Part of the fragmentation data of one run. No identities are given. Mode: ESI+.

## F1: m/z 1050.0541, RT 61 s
# s (over 25%)
129.051 135.058 1006.909
# m (5 to 25%)
129.094 130.056 130.086 510.765 577.117 710.145 722.605 723.558 882.891 934.245 943.994 945.001 959.508 975.585 1005.943 1006.973

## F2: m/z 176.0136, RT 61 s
# s (over 25%)
94.902 120.953 130.063 133.983 134.946 138.953 139.955 141.949 143.082 146.963 156.965 158.969

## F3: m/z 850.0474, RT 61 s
# s (over 25%)
115.042 118.979 634.018 807.997
# m (5 to 25%)
497.559 507.325 534.680 608.761 697.541 730.652 745.935 804.701 808.568 808.987 809.028 810.023 812.421
# w (up to 5%)
392.835 425.310

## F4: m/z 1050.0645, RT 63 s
# s (over 25%)
129.053 943.976
# m (5 to 25%)
131.059 132.907 151.046 243.094 429.078 787.551 864.595 920.571 922.148 926.560 936.692 944.035 986.813 1005.981
# w (up to 5%)
130.097 947.585 960.463

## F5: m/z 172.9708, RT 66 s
# s (over 25%)
90.908 92.902 97.968 110.009 115.959 116.932 121.066 125.967 131.931 133.934 134.944 138.958 139.964 140.993 148.014 149.033 156.961 156.982
# m (5 to 25%)
132.002 135.008 136.973 139.050 151.938 160.982

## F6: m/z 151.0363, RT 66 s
# s (over 25%)
107.073 116.936 130.982 134.941

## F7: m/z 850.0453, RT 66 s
# s (over 25%)
697.662 803.962 808.011 808.992
# m (5 to 25%)
314.030 318.206 320.090 583.970 654.711 850.050
# w (up to 5%)
96.082 489.076 692.276

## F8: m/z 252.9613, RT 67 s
# s (over 25%)
98.977 120.956 121.112 138.977 151.010 159.141 168.928 180.922 183.941 184.982 191.957 198.926 198.969 201.942 212.850 216.943 228.019 234.956 234.980
# m (5 to 25%)
160.982 174.983 217.938 218.933 221.064 235.941 236.141 236.952

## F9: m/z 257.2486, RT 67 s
# s (over 25%)
119.046 136.920 149.057 154.981 167.916 172.954 183.914 196.936 198.918 200.933 201.043 203.918 217.935 231.927 248.941 252.945 253.959
# m (5 to 25%)
230.998 234.944

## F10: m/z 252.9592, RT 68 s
# s (over 25%)
166.082 178.928 184.903 198.930 204.928 209.947 217.956 225.116 234.948
# m (5 to 25%)
55.902 101.855 115.007 141.030 168.923 182.981 199.933 200.929 208.928 216.935 218.962 235.945 236.957 240.760 252.959
# w (up to 5%)
196.964

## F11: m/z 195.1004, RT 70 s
# s (over 25%)
105.070 111.938 132.962 133.102 136.976 138.950 140.957 147.059 152.958 154.996 168.960 174.971 176.940

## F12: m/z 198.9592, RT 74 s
# s (over 25%)
100.938 106.992 116.930 119.088 120.954 123.080 138.955 152.953 153.949 156.966 157.956 158.960 162.105 168.929 174.976 176.969 180.099 191.059 194.989
# m (5 to 25%)
130.115 130.975 134.941 191.079

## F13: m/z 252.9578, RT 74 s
# s (over 25%)
95.092 130.971 136.922 173.934 174.983 190.969 193.987 198.929 204.971 212.931 216.939 226.962 234.949 236.943 252.960
# m (5 to 25%)
158.920 165.022 166.141 167.924 176.101 200.928 237.096 237.164
# w (up to 5%)
237.014

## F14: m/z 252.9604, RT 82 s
# s (over 25%)
102.915 109.101 115.966 121.105 143.037 147.114 156.972 162.935 163.937 167.983 172.941 186.917 195.100 196.107 196.172 198.942 199.933 200.932 202.973 210.941 214.925 216.936 217.927 223.021 229.084 234.949 235.011 236.940 252.958
# m (5 to 25%)
55.044 143.080 218.921 236.995

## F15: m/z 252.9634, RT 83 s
# s (over 25%)
115.005 124.007 133.971 134.943 138.965 140.082 140.962 149.055 150.963 152.951 158.935 162.927 166.963 168.905 184.971 197.106 197.943 198.926 199.059 199.917 201.922 216.948 234.939 235.938 236.937 238.822
# m (5 to 25%)
67.025 141.033 173.929 180.869 200.924 230.934 239.936

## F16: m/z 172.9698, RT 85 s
# s (over 25%)
88.956 90.976 96.939 98.960 107.019 114.992 115.963 116.939 116.974 120.950 126.972 127.073 134.943 138.949 144.000 149.098 152.956 156.962 170.965
# m (5 to 25%)
167.952

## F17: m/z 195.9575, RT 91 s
# s (over 25%)
91.050 116.977 132.006 133.950 136.924 137.057 137.099 138.957 140.962 150.094 152.960 156.965 157.966 162.945 163.123 171.963 174.979 176.884 178.920 193.078
# m (5 to 25%)
159.061

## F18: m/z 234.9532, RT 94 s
# s (over 25%)
125.937 152.946 154.924 159.988 170.957 171.961 174.983 182.976 196.928 198.928 203.921 215.106 216.929 231.945 234.952
# m (5 to 25%)
148.948 218.941

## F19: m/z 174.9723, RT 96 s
# s (over 25%)
106.992 110.061 120.954 122.948 133.976 138.949 138.968 140.960 152.948 156.965 157.966 158.968 174.970
# m (5 to 25%)
116.951 133.005 144.094

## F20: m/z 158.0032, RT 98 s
# s (over 25%)
88.954 97.960 98.898 102.050 106.964 120.943 123.084 133.979 142.987
# m (5 to 25%)
116.932 142.079

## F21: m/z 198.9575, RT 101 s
# s (over 25%)
72.007 96.943 107.083 110.009 120.952 122.948 129.932 134.940 136.939 138.950 140.957 156.971 163.963 170.918 170.968 174.975 176.966 180.925
# m (5 to 25%)
120.932 157.866 160.150 177.982

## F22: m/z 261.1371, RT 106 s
# s (over 25%)
129.066 139.043 156.942 156.977 172.944 174.986 182.928 189.021 190.952 196.942 198.930 200.945 216.938 232.929 234.947 236.952 240.978 242.943 254.953
# m (5 to 25%)
179.080 199.930 207.931 234.752

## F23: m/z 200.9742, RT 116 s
# s (over 25%)
96.939 102.949 109.036 120.951 134.952 135.936 138.966 152.957 157.981 158.970 169.019 174.976 174.986 176.982 178.981 184.971 194.977
# m (5 to 25%)
116.971 122.950 178.936 187.069 188.928

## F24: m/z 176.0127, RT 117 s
# s (over 25%)
156.963
# m (5 to 25%)
91.052 103.951 120.953 122.949 132.062 133.978 134.036 134.941 138.956 139.003 140.965 158.965 159.101
# w (up to 5%)
112.978

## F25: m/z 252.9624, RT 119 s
# s (over 25%)
113.968 116.958 138.960 156.934 180.922 183.982 198.930 199.930 206.930 208.926 215.901 216.931 218.935 234.951 234.990
# m (5 to 25%)
182.914 182.938 183.909 200.922 200.945 230.931 235.952

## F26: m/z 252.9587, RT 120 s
# s (over 25%)
104.958 120.906 122.981 165.900 198.929 199.926 200.917 200.956 216.940 218.941 231.939 234.948 236.946
# m (5 to 25%)
120.952 158.925 177.913 180.920 185.039 194.955 233.972 234.990 235.035

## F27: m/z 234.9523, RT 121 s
# s (over 25%)
100.990 102.969 104.960 130.984 138.963 140.957 156.978 158.923 165.900 172.941 174.981 175.081 180.922 184.968 190.133 192.962 198.924 200.928 208.928 214.951 216.942 218.938 232.959 234.953
# m (5 to 25%)
152.958 167.926 185.811

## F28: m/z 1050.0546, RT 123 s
# s (over 25%)
129.053
# m (5 to 25%)
127.073 130.052 144.962 237.160 793.325 849.011 859.196 885.027 899.479 919.599 943.993 1005.955 1006.018

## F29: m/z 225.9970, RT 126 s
# s (over 25%)
83.942 98.964 104.954 109.065 116.975 126.972 136.078 138.965 148.975 152.961 156.973 158.968 159.920 160.011 161.968 162.975 166.956 174.986 184.968 191.916 194.930 211.884
# m (5 to 25%)
97.098 113.921 124.107 188.982 202.975

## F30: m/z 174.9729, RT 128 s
# s (over 25%)
96.943 103.945 118.923 118.957 120.951 122.948 124.975 136.973 138.953 139.955 140.960 141.175 146.970 156.963 156.994 157.963 158.965 174.973

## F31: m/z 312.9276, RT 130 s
# s (over 25%)
123.118 141.016 161.096 167.146 180.067 208.037 234.956 252.911 258.894 276.909 277.223 277.903 277.956 294.925 303.931
# m (5 to 25%)
139.071 161.126 192.073 231.082 295.188
# w (up to 5%)
88.947

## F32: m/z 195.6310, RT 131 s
# s (over 25%)
86.965 109.098 111.013 123.945 124.926 128.017 132.909 136.973 138.949 138.964 140.964 145.951 156.961 158.972 161.938 173.004 173.953 174.980
# m (5 to 25%)
113.067

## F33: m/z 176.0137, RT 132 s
# s (over 25%)
58.953 116.933 120.955 122.950 138.954 150.026 156.964
# m (5 to 25%)
106.990 114.104 118.925 133.017 134.943 134.994 140.108 140.952 158.960 158.998 160.951 166.963 170.963 172.996

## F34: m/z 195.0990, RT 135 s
# s (over 25%)
113.938 116.936 117.933 126.952 128.022 135.121 138.962 139.118 152.110 156.013 156.966 172.915 174.968 176.950 192.976
# m (5 to 25%)
121.921 125.051 125.126 136.973 168.926 176.926 186.933

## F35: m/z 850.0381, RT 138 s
# s (over 25%)
172.073 413.280 537.408 735.228 808.007 808.014
# m (5 to 25%)
512.854 552.831 665.044 708.788 752.691 806.244 808.998
# w (up to 5%)
461.043

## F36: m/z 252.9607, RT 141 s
# s (over 25%)
64.057 144.039 174.978 178.912 181.919 198.935 216.940 234.953 235.933
# m (5 to 25%)
65.079 93.069 104.901 117.957 136.955 156.969 158.925 191.018 199.171 217.937 218.947 219.089 220.053 238.954
# w (up to 5%)
191.931

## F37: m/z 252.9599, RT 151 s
# s (over 25%)
129.920 150.968 165.969 172.123 173.976 198.928 200.922 202.947 216.939 234.950 235.942 237.949 248.951
# m (5 to 25%)
111.080 119.086 125.030 164.848 167.916 194.905 196.914 199.928 201.925 218.945 236.928 236.958

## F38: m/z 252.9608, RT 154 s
# s (over 25%)
115.970 117.941 118.905 164.971 168.926 178.904 182.976 196.922 198.931 198.952 200.925 211.129 212.920 216.940 218.933 230.940 234.953 235.936 236.946 252.958
# m (5 to 25%)
100.957 173.926 192.957 203.197 218.959
# w (up to 5%)
81.038 147.016

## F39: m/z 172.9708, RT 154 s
# s (over 25%)
82.924 90.899 91.888 94.120 98.960 102.997 103.963 105.035 110.009 111.047 114.096 116.932 116.977 126.027 128.024 132.073 134.943 135.082 135.943 136.936 138.949 140.950 151.010 152.948 154.991 155.038 156.956 156.963 156.970 156.992 167.041 170.964
# m (5 to 25%)
123.912 133.990 152.820

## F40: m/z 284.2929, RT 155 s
# s (over 25%)
109.098 147.990 157.918 187.121 192.868 205.130 216.920 222.027 226.929 232.974 242.896
# m (5 to 25%)
242.992

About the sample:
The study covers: Acropora, Porites
Mass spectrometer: maXis
Transect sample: E
Material: coral or algae tissue disc
Extract: 70% methanol
Method: maXis qTOF positive mode
Setting: Malden island
Title: Southern Line Islands Coral Interactions metabolome
